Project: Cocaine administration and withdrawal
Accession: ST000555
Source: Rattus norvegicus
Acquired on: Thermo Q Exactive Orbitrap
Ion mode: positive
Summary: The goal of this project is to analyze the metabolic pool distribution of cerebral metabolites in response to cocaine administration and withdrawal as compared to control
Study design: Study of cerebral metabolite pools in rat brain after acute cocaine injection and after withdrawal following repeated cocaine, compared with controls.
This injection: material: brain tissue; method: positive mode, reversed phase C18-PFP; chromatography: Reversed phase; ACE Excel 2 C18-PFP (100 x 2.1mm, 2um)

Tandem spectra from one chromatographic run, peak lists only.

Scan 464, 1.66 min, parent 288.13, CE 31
270.17(100%)

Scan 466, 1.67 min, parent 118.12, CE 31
72.09(100%)

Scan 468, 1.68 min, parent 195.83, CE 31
163.93(100%) | 133.09(16%) | 89.15(15%) | 177.09(11%) | 178.03(11%) | 151.09(5%) | 138.18(3%)

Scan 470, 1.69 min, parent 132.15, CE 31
86.17(100%)

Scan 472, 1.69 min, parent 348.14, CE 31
330.16(100%) | 331.07(61%) | 285.06(37%) | 313.06(20%) | 302.13(20%) | 329.16(18%) | 209.09(4%) | 267.16(4%) | 319.11(3%)

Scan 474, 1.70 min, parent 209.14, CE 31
192.15(100%)

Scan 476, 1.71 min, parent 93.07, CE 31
75.04(100%) | 57.19(14%)

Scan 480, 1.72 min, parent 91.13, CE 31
73.16(100%) | 63.26(49%) | 71.97(38%) | 61.25(32%) | 74.12(8%) | 70.86(8%)

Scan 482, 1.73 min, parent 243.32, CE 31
193.29(100%) | 215.24(17%) | 173.27(11%) | 123.13(5%)

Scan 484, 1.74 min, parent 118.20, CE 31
72.12(100%)

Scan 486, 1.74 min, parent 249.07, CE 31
231.00(100%) | 144.04(30%) | 207.15(24%) | 161.00(21%) | 120.06(21%) | 202.97(10%)

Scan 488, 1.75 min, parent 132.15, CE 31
86.11(100%)
